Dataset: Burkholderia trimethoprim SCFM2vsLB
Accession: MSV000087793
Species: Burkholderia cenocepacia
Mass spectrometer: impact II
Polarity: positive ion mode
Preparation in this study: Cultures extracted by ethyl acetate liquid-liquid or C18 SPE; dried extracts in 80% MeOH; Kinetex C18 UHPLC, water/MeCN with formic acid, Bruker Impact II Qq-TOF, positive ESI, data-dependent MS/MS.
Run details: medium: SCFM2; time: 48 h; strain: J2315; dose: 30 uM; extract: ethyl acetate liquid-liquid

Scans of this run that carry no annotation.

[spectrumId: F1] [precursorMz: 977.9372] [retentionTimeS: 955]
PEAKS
637.3075 : 6
659.2871 : 100
660.2900 : 37
931.4852 : 2
975.4509 : 4
977.9371 : 67

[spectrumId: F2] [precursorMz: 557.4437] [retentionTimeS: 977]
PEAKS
71.0844 : 4
85.1005 : 7
112.0283 : 42
245.1586 : 100
323.2267 : 24
378.2896 : 100
415.2734 : 28
557.4420 : 72

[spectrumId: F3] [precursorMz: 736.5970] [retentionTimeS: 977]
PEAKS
245.1594 : 4
378.2898 : 35
381.2976 : 100
557.4427 : 18

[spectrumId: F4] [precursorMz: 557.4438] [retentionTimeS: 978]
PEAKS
71.0841 : 4
95.0851 : 10
112.0275 : 38
245.1586 : 97
323.2258 : 30
341.2367 : 24
378.2888 : 100
415.2730 : 25
557.4408 : 79

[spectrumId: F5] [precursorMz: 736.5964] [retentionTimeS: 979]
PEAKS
245.1584 : 4
378.2891 : 34
381.2971 : 100
557.4412 : 15

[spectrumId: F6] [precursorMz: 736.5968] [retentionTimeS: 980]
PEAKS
245.1585 : 5
378.2891 : 40
381.2968 : 100
557.4418 : 17

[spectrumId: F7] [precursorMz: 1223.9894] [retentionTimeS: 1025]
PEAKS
423.3233 : 100
441.3335 : 16
823.6550 : 34

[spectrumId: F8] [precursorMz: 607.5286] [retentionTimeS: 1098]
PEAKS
83.0847 : 15
109.1007 : 14
123.1169 : 5
607.5297 : 100

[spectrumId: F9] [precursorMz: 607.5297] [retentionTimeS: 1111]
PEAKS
95.0850 : 15
109.1005 : 13
135.1177 : 5
607.5282 : 100
